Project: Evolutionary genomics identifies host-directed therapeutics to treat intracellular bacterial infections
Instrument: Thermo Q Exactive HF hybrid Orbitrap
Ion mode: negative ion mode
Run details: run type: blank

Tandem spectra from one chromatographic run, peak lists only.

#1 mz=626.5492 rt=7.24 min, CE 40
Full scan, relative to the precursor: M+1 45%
61.9871	100%
72.9934	7%
125.0287	8%
137.9695	8%
176.0488	8%
221.0675	7%
267.1043	10%
301.7714	9%

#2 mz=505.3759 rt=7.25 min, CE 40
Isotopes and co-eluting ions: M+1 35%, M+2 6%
59.0125	100%
79.1895	7%
86.6675	7%
147.1315	7%
234.4040	7%
301.7983	15%

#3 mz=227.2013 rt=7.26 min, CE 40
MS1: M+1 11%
56.1295	6%
57.0333	12%
77.6341	7%
90.4297	7%
99.8190	8%
104.3808	7%
167.4040	8%
206.5677	8%
227.2013	100%

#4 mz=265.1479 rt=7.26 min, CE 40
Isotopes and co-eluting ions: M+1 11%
96.9590	100%
106.8827	5%
192.2285	7%
265.1483	99%

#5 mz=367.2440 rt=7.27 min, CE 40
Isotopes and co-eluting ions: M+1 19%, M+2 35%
56.5609	54%
59.5844	47%
79.1593	58%
97.6283	68%
114.6613	57%
301.8057	100%

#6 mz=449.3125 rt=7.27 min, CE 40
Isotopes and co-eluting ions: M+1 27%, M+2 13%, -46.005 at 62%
67.0710	90%
81.9288	100%
108.0930	91%
119.8670	90%
247.2419	92%
290.1047	87%

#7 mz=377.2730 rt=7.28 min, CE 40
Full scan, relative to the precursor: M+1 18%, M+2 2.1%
62.9470	45%
89.0395	48%
100.6765	54%
110.3092	49%
136.4104	53%
301.7942	100%

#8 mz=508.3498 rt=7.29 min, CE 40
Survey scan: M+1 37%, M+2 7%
57.7324	17%
59.1166	17%
61.9871	86%
91.3169	16%
123.2632	17%
186.2902	22%
289.3683	21%
301.7900	100%

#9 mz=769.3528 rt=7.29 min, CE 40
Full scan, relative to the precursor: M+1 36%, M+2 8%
61.9871	100%
66.9181	7%
240.2471	8%
253.1035	8%
301.8033	15%
378.9475	8%
381.9093	9%
457.9380	8%
541.5823	9%

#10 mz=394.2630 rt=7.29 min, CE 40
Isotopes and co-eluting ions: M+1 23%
59.0127	18%
61.9871	100%
78.1064	18%
257.7157	19%
265.8342	17%
301.7816	53%

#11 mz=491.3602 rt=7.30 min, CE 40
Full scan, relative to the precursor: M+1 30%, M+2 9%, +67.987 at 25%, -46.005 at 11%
62.5006	35%
104.3150	38%
121.3040	41%
133.5479	36%
203.7002	36%
238.9603	38%
281.5627	39%
301.7929	100%

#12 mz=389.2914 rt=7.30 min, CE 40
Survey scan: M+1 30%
59.0126	100%
138.8194	22%
301.7881	35%
322.1508	24%

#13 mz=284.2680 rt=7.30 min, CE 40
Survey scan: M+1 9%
138.0831	5%
181.0716	5%
238.2813	6%
284.2678	100%

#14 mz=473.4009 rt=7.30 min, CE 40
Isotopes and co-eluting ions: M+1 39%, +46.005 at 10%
61.9877	11%
301.7942	15%
326.8326	7%
473.4004	100%

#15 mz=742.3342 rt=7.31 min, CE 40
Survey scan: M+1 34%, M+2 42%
70.6251	20%
187.6415	23%
193.2760	21%
200.3481	20%
301.7870	100%

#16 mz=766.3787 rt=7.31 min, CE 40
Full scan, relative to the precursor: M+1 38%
59.0126	100%
146.9243	11%
258.0400	11%
301.7819	18%
584.8575	11%
594.3087	10%

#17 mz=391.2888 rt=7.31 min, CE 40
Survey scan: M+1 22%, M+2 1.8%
59.0125	100%
301.7932	2%
331.2676	3%

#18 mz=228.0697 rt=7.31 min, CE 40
65.0643	9%
89.8704	9%
92.0497	18%
93.0333	13%
141.0009	29%
156.0113	100%
228.0697	98%

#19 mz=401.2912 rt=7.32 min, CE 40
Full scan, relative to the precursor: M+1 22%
73.0626	68%
77.6407	65%
109.1239	65%
144.2115	68%
301.8020	100%

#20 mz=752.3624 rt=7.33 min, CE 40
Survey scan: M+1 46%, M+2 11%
53.0243	30%
111.0919	35%
169.0712	35%
190.1050	38%
301.7762	100%
301.8110	46%

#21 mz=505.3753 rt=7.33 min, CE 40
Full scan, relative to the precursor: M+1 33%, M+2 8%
59.0125	100%
301.7989	6%
342.1939	3%
445.3503	8%

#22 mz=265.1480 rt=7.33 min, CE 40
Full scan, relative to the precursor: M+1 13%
79.9559	2%
93.0131	2%
96.9589	100%
181.2154	2%
265.1480	89%

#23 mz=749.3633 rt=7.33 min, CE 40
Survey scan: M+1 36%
61.9873	43%
103.9635	30%
104.9281	34%
138.0243	35%
301.8069	100%

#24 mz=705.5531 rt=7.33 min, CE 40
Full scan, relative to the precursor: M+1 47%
51.9566	10%
59.0128	39%
61.9873	18%
268.7095	9%
301.7893	18%
627.5189	69%
645.5325	100%

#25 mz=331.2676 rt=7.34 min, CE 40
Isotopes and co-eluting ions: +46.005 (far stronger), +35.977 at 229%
76.9690	5%
295.2479	16%
301.7776	15%
301.8194	8%
313.2574	20%
331.2671	100%

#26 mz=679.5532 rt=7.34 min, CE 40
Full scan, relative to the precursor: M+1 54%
59.0126	100%
301.7957	22%
319.1276	14%
339.6809	13%
444.5400	15%

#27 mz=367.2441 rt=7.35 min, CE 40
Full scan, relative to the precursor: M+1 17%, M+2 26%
54.9496	54%
184.0471	65%
217.0025	76%
301.8002	100%

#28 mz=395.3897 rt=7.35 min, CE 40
61.9873	21%
63.7391	8%
73.7198	8%
77.6678	8%
107.4151	9%
301.7906	39%
395.3892	100%

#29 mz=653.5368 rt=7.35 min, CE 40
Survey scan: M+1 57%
59.0127	100%
82.9937	18%
301.7974	34%
450.9749	26%

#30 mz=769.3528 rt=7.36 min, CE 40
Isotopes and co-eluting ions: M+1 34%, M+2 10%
59.0126	1%
61.9871	100%
83.0682	1%
92.9151	1%
301.7744	2%
301.8079	2%

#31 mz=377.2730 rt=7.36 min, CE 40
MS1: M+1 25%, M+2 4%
97.9824	47%
224.7649	49%
301.8011	100%
332.6741	58%
366.6722	60%

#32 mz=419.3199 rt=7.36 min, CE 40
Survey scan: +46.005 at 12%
58.6348	16%
59.0125	100%
121.3084	21%
148.6058	18%
189.3528	16%
191.0957	22%
256.9286	18%
327.4339	19%
380.5659	18%

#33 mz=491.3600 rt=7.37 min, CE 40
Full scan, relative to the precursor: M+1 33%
58.3327	72%
66.5344	69%
68.2834	75%
123.2191	74%
136.3392	67%
235.6458	83%
301.7757	93%
301.8089	100%

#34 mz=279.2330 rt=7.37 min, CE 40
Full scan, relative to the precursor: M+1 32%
96.9587	15%
279.2329	100%

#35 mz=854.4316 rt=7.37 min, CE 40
78.9844	41%
111.8991	42%
301.8003	100%
382.9633	60%
437.3981	57%

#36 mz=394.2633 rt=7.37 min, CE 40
54.9350	13%
59.0127	50%
61.9871	100%
80.0409	14%
86.0239	14%
115.0674	14%
134.9857	13%
233.1104	14%
283.9763	15%
301.7838	20%

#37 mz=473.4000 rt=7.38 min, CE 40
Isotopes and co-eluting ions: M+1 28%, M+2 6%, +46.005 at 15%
60.9680	3%
61.9869	5%
95.9692	3%
267.2672	4%
401.3720	4%
411.8470	3%
431.3592	4%
473.3997	100%

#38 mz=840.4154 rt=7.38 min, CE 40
61.9873	90%
73.0149	73%
239.7566	100%
342.7610	83%
371.3701	94%

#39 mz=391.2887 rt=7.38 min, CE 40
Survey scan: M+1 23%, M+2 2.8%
59.0126	100%
99.0928	1%
301.7700	2%
301.8115	3%
303.9957	1%
331.2676	3%

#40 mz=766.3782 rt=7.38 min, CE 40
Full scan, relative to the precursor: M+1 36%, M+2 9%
59.0126	100%
301.8006	4%
641.5811	1%
757.9473	1%

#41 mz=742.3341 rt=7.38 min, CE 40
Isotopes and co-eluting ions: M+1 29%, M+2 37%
119.8356	61%
301.7738	100%
301.8069	84%
477.9757	75%
710.1806	71%

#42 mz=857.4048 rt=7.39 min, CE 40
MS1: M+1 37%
61.9870	100%
191.8064	3%
301.7818	10%
344.8665	3%

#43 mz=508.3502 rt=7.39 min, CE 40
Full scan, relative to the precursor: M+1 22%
59.0129	29%
61.9872	100%
154.0410	26%
272.7086	26%
301.7761	34%
301.8073	27%

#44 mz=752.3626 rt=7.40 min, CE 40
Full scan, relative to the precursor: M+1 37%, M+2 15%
66.8260	76%
79.5995	85%
217.9348	100%
567.5803	87%

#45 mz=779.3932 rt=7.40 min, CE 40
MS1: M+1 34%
61.9872	100%
115.8615	6%
120.8705	6%
123.9716	7%
237.1385	6%
301.7792	10%
301.8138	7%
417.9862	7%
430.0936	7%
550.1670	7%
632.8967	7%

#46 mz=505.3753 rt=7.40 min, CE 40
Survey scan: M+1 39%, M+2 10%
55.6073	4%
57.3092	3%
59.0126	100%
59.2735	4%
170.6714	5%
301.7980	6%
321.4074	5%
445.3522	8%

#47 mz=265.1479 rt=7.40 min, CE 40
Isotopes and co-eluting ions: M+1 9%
75.9030	3%
96.9590	100%
265.1482	91%

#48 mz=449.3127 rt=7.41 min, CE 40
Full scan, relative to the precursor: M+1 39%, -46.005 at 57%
59.0125	96%
194.1284	74%
301.7962	100%
357.8287	81%
389.7491	76%

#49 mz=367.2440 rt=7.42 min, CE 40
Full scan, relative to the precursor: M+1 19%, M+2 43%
83.0999	28%
202.9874	44%
301.7936	100%

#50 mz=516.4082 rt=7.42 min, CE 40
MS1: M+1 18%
65.0594	19%
86.0440	20%
234.1165	21%
301.7944	31%
383.0318	22%
390.1482	20%
395.3912	100%

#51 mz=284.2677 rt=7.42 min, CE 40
110.3593	6%
116.4953	4%
129.9021	4%
147.5763	6%
161.5759	5%
273.0636	7%
284.2681	100%

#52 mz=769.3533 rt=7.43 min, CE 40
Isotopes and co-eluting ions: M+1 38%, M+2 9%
61.9871	100%
68.0046	2%
89.0340	3%
232.2563	2%
301.7700	5%
301.8095	4%
391.7727	3%
576.3796	3%

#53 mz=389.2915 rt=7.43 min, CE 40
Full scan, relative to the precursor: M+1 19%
53.9185	24%
59.0128	100%
61.0806	24%
61.0847	21%
151.9453	26%
173.9944	23%
312.9516	25%

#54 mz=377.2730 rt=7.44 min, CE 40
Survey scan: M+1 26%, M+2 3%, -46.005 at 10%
74.8881	100%
86.7089	91%
90.0304	95%
112.6794	90%
318.4126	89%

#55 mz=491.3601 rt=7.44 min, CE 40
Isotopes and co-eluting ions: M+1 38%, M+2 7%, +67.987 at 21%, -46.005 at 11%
54.6951	57%
57.6850	65%
61.5993	57%
70.5518	62%
74.8202	66%
85.1571	58%
94.7461	59%
152.2734	62%
192.1074	62%
301.7899	100%
465.1068	73%

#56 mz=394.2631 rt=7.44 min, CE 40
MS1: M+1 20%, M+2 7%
59.9370	17%
61.9870	100%
131.8850	18%
301.7643	31%
301.8056	69%
361.2132	19%

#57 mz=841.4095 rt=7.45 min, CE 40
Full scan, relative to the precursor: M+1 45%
61.9871	100%
301.7715	12%
301.8080	13%
402.3348	10%

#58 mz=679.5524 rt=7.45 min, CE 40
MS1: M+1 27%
54.9122	33%
59.0126	100%
168.0490	24%
218.0341	27%
301.7701	38%
301.8063	43%

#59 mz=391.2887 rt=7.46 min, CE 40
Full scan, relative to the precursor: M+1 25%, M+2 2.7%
59.0125	100%
301.7698	3%
301.8109	3%
331.2687	1%
344.0717	1%

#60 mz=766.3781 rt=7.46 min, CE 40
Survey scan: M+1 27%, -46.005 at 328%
59.0126	100%
81.4965	14%
85.5532	15%
93.5843	17%
109.1220	16%
301.7905	22%
